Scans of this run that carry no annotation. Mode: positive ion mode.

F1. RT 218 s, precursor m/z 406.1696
82.0294(5.6%) 117.0053(5.0%) 136.0762(5.3%) 182.0555(79.2%) 183.0594(5.6%) 192.0787(10.5%) 210.0878(100.0%) 211.0862(13.5%) 214.9143(5.4%) 247.0795(4.8%) 312.9005(4.7%)

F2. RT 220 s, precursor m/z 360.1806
284.1078(100.0%) 357.6641(100.0%)

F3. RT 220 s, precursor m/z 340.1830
220.0460(81.5%) 315.6704(62.1%) 338.1738(100.0%)

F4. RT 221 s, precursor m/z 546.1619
215.1395(6.4%) 221.1077(100.0%) 222.1107(14.0%) 228.0417(6.5%) 243.0602(5.7%) 247.1254(16.6%) 269.0739(25.4%) 276.1448(6.3%) 322.1540(21.4%) 323.1603(11.5%) 324.1129(13.5%) 326.1292(6.4%) 370.1222(26.2%) 372.1324(6.0%) 498.1847(27.3%) 499.1837(7.9%) 501.1951(6.0%) 528.1382(10.4%) 535.7550(6.6%) 536.2646(9.3%) 537.2813(6.6%) 546.1555(36.0%)

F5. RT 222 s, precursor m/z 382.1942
99.0443(25.7%) 247.1234(33.0%) 280.1718(25.7%) 349.1878(32.6%) 358.1794(28.3%) 379.6813(100.0%)

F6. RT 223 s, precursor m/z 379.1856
86.0959(34.1%) 89.0588(12.1%) 120.0812(24.1%) 183.0784(12.3%) 185.1653(26.6%) 186.0875(12.9%) 221.1436(13.5%) 233.0642(14.6%) 331.2126(14.6%) 357.1605(32.0%) 379.1802(100.0%)

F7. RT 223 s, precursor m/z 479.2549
89.0594(9.5%) 133.0861(5.9%) 476.2387(39.8%) 476.7355(17.7%) 477.2386(5.7%) 479.2480(100.0%)

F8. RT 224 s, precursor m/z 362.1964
129.1027(9.1%) 133.0830(12.7%) 173.1290(18.6%) 188.9140(11.5%) 206.9234(10.5%) 221.1054(9.7%) 232.8649(9.7%) 312.0297(10.2%) 342.8716(9.4%) 350.1680(8.2%) 359.6827(22.2%) 362.1925(100.0%)

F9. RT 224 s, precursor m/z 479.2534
476.2381(18.2%) 476.7378(11.3%) 477.1861(2.9%) 477.2416(4.3%) 479.2465(100.0%)

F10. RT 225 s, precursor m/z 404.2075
89.0579(3.9%) 107.9715(2.1%) 242.0837(2.8%) 292.9003(2.2%) 401.1897(4.5%) 401.6928(4.1%) 404.2022(100.0%)

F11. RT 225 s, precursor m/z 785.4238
178.1122(1.4%) 230.1195(1.4%) 785.4141(100.0%)

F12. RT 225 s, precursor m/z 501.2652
89.0591(2.3%) 139.0749(2.1%) 288.1617(2.4%) 330.6585(2.0%) 498.2513(18.7%) 498.7604(6.2%) 499.2522(2.2%) 501.2605(100.0%)

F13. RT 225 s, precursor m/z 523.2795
100.0540(3.4%) 217.1063(4.7%) 273.9452(3.1%) 351.0333(3.4%) 497.0778(6.6%) 520.2635(12.8%) 520.7664(7.2%) 521.2678(7.7%) 523.2725(100.0%)

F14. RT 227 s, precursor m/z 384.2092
89.0601(6.1%) 155.0667(3.7%) 188.9183(4.1%) 242.9563(5.1%) 253.0818(4.7%) 295.2097(5.7%) 296.8681(3.3%) 381.1935(4.4%) 381.7044(7.0%) 384.2048(100.0%)

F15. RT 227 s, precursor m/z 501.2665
89.0509(10.9%) 133.0844(13.4%) 226.9473(12.0%) 243.1337(10.0%) 345.1422(9.1%) 349.1782(10.0%) 415.8275(9.8%) 433.0903(8.9%) 477.2136(10.9%) 498.2487(100.0%) 498.7508(35.3%) 499.2608(53.6%)

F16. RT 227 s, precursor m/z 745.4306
380.2126(1.4%) 519.2500(1.5%) 644.0089(1.4%) 742.4018(4.5%) 743.3797(1.5%) 745.4200(100.0%)

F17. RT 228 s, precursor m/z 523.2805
89.0587(0.9%) 133.0867(2.2%) 155.0759(1.2%) 171.1116(0.8%) 217.1074(0.9%) 265.1262(1.0%) 270.1803(0.9%) 329.1843(1.4%) 393.2054(1.6%) 472.2110(0.9%) 520.2624(14.0%) 520.7651(8.7%) 521.2650(5.0%) 521.7641(2.6%) 523.2728(100.0%)

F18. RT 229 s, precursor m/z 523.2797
89.0600(11.1%) 116.0719(8.5%) 133.0863(7.0%) 143.1197(5.1%) 177.1123(10.3%) 217.1040(5.7%) 264.0735(5.3%) 349.1805(5.5%) 350.1884(6.1%) 394.2136(4.9%) 398.9663(4.4%) 411.3784(5.2%) 463.3334(5.8%) 474.8022(5.4%) 476.0667(5.7%) 520.2646(100.0%) 520.7682(73.9%) 521.2667(38.6%) 521.7703(10.8%)

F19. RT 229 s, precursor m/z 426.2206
220.9332(1.5%) 329.0990(1.3%) 375.2087(1.4%) 376.1867(2.3%) 414.0462(1.4%) 423.2050(4.2%) 423.7068(4.7%) 424.2015(2.2%) 426.2151(100.0%)

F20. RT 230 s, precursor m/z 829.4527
678.7421(100.0%)

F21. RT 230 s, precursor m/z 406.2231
89.0588(5.5%) 133.0872(3.9%) 210.0863(2.4%) 233.0712(2.6%) 271.0608(2.2%) 284.1431(2.0%) 297.0280(2.2%) 323.0044(2.1%) 348.9717(2.4%) 375.8913(2.9%) 403.7124(8.2%) 404.2077(6.8%) 406.2184(100.0%)

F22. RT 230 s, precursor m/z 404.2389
67.0548(66.7%) 99.9871(88.9%) 144.0807(63.3%) 188.0541(82.2%) 221.1057(70.0%) 224.0334(64.4%) 226.0241(68.9%) 229.8565(63.3%) 265.9248(84.5%) 328.9055(64.4%) 329.0693(80.0%) 348.0920(82.2%) 381.1876(100.0%)

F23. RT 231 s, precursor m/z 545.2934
89.0601(1.3%) 90.0616(0.8%) 133.0845(1.2%) 155.0746(0.5%) 195.1251(0.6%) 217.1067(0.8%) 393.2122(0.5%) 535.7507(0.6%) 536.2667(0.9%) 542.2767(9.6%) 542.7761(5.3%) 543.2764(3.3%) 543.7773(1.2%) 545.2852(100.0%)

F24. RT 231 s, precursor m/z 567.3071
89.0593(6.7%) 133.0881(3.5%) 155.0674(2.0%) 177.1119(2.5%) 240.1483(3.2%) 327.1991(2.3%) 339.1632(2.7%) 453.8777(2.1%) 500.0905(3.1%) 546.2629(2.7%) 564.2874(11.1%) 564.7908(8.5%) 565.2995(5.0%) 567.2997(100.0%)

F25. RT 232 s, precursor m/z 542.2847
89.0575(6.2%) 136.0745(2.5%) 173.0789(2.9%) 177.1111(2.4%) 393.2092(4.0%) 420.7654(3.2%) 437.2377(3.5%) 478.9253(2.4%) 481.2719(3.6%) 520.7649(2.9%) 542.2769(100.0%)

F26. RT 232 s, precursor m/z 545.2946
89.0596(25.3%) 111.0439(7.8%) 133.0866(28.5%) 137.0625(7.3%) 151.0950(9.6%) 155.0709(8.7%) 177.1158(15.8%) 199.0987(7.8%) 219.1252(7.1%) 239.1521(7.1%) 243.1251(6.6%) 262.9272(5.6%) 306.1626(5.3%) 331.1726(8.6%) 393.2004(7.4%) 422.8986(5.0%) 437.2502(5.6%) 496.4340(4.8%) 535.2567(4.8%) 542.2764(100.0%) 542.7805(76.6%) 543.2846(25.8%)

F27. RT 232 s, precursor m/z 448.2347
273.1850(89.4%) 316.1725(38.1%) 393.0009(45.0%) 445.2135(66.2%) 445.7193(100.0%)

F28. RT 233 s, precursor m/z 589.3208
99.0438(9.6%) 133.0851(64.1%) 155.0706(10.2%) 239.1476(14.3%) 481.2653(9.6%) 523.2643(12.8%) 552.3007(9.3%) 586.2990(86.1%) 586.8082(100.0%) 587.3020(43.2%) 587.8074(13.8%)

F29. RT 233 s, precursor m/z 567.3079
89.0595(22.4%) 131.0682(6.9%) 133.0846(26.1%) 134.0899(5.4%) 177.1144(10.6%) 221.1368(5.3%) 271.0620(24.4%) 287.0582(5.2%) 349.1785(5.7%) 556.8071(7.9%) 564.2910(100.0%) 564.7920(72.7%) 565.2968(32.4%) 565.7921(9.4%)

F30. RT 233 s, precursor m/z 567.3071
133.0856(2.3%) 271.0600(71.8%) 272.0647(10.1%) 433.1123(1.5%) 564.2913(11.9%) 564.7932(8.0%) 565.1633(1.5%) 565.2933(3.1%) 567.2986(100.0%)

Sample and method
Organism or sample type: Homo sapiens
MS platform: maXis
Preparation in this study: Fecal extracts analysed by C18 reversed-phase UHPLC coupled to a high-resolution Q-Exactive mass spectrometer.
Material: feces
Clinical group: Crohn's disease
Title: IBD Severity Part 2 Human Samples
